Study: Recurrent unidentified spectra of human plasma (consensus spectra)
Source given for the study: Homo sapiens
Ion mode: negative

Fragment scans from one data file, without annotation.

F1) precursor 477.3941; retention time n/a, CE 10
477.3935 / 1000; 477.3578 / 115; 477.1610 / 6; 476.4185 / 5; 476.3802 / 37; 476.3439 / 6

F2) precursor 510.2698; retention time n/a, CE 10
510.2687 / 1000; 474.2918 / 9

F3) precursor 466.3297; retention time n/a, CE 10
466.3288 / 1000; 465.3178 / 122

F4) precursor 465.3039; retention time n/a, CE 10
465.3932 / 8; 465.3572 / 55; 465.3032 / 1000; 464.3796 / 7; 464.3139 / 60

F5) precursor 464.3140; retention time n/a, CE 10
464.3136 / 1000; 463.3420 / 15

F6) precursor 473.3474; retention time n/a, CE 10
473.3471 / 1000; 473.2882 / 10; 473.2810 / 54; 472.3502 / 24

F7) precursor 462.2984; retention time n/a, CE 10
462.2979 / 1000; 461.3264 / 12

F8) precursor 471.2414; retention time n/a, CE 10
471.2410 / 1000

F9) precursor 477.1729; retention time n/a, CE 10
477.1714 / 1000

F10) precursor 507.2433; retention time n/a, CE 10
507.2425 / 1000

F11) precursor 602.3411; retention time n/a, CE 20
602.3400 / 1000

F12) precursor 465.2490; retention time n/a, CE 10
465.2485 / 1000

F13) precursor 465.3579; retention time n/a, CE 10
465.3573 / 1000; 464.3457 / 41; 464.3129 / 17

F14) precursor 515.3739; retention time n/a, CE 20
515.3733 / 1000; 497.3633 / 11

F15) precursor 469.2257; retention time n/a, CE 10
469.3145 / 17; 469.2253 / 1000; 468.3393 / 6

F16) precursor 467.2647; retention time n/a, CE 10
467.2640 / 1000; 467.2310 / 11; 466.2544 / 25

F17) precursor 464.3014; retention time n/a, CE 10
464.3007 / 1000

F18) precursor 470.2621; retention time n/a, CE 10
470.2610 / 1000

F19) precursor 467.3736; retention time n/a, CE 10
467.3731 / 1000; 466.3615 / 21; 466.3051 / 5

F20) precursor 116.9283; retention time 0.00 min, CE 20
116.9282 / 1000; 99.9256 / 113; 71.0500 / 19

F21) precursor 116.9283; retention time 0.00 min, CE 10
116.9282 / 1000; 99.9255 / 6; 71.0500 / 6

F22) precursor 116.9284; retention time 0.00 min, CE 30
116.9282 / 1000; 99.9255 / 902; 71.0500 / 20

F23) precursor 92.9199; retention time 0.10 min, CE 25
92.9196 / 236; 90.9040 / 1000; 65.0392 / 30

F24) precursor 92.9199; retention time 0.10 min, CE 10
92.9197 / 1000; 90.9041 / 657

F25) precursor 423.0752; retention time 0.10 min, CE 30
305.0842 / 334; 292.1083 / 57; 291.1049 / 531; 275.0577 / 57; 232.0713 / 78; 231.0685 / 1000; 230.0713 / 34; 218.9819 / 71; 206.9744 / 121; 188.0814 / 59; 187.0787 / 983; 185.0627 / 65; 178.9198 / 59; 176.9639 / 190; 174.9555 / 43; 165.0003 / 60; 162.9849 / 260; 152.9951 / 88; 149.0240 / 279; 134.0366 / 44

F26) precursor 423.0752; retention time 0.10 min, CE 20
379.0845 / 104; 336.0976 / 44; 335.0948 / 227; 305.0843 / 178; 292.1084 / 35; 291.1049 / 283; 277.1440 / 36; 276.0611 / 66; 275.0585 / 711; 232.0715 / 72; 231.0685 / 1000; 218.9821 / 38; 206.9743 / 42; 187.0787 / 129; 162.9849 / 20; 149.0241 / 90

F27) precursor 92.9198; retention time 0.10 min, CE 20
92.9197 / 385; 90.9040 / 1000

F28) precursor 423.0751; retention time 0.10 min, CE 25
336.0992 / 24; 335.0950 / 111; 305.0842 / 242; 292.1082 / 31; 291.1050 / 419; 275.0585 / 203; 232.0717 / 83; 231.0685 / 1000; 218.9820 / 43; 206.9748 / 76; 187.0788 / 354; 176.9641 / 40; 162.9849 / 60; 152.9954 / 55; 149.0240 / 159

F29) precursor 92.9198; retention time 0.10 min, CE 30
92.9197 / 121; 90.9040 / 1000; 65.0394 / 92; 65.0140 / 35

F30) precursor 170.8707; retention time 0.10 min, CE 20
126.8807 / 1000

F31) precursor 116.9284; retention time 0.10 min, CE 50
116.9283 / 40; 100.9257 / 20; 99.9255 / 1000

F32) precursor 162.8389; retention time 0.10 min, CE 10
162.8387 / 1000; 118.9921 / 7

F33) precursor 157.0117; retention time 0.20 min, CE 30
128.9002 / 22; 89.0242 / 1000; 57.9753 / 24

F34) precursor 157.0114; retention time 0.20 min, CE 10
157.0112 / 95; 89.0240 / 1000; 88.9876 / 30

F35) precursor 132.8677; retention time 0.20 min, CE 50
132.8675 / 1000; 106.9431 / 23; 94.9924 / 35; 94.9803 / 189; 87.9171 / 29; 86.9094 / 26; 76.9698 / 215; 75.9620 / 144; 71.0134 / 10; 59.0134 / 33

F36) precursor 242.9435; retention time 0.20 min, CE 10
175.9590 / 29; 174.9557 / 1000

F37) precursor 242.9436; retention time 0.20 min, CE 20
175.9592 / 28; 174.9558 / 1000; 146.9610 / 379

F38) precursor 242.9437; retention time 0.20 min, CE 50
146.9610 / 554; 118.9661 / 1000; 90.9712 / 48

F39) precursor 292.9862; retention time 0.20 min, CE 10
274.9387 / 22; 247.8921 / 22; 246.9063 / 26; 224.9980 / 75; 224.8815 / 27; 180.9170 / 21; 178.9196 / 133; 174.9551 / 44; 162.9488 / 27; 158.0138 / 27; 157.0111 / 1000; 156.8941 / 31; 112.9850 / 45; 89.0239 / 174

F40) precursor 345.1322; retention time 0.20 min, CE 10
345.1314 / 1000; 299.2087 / 93; 278.1476 / 94; 277.1441 / 852; 276.9406 / 47; 254.8841 / 84; 218.9822 / 19; 208.9529 / 41; 198.9359 / 41; 197.1155 / 87
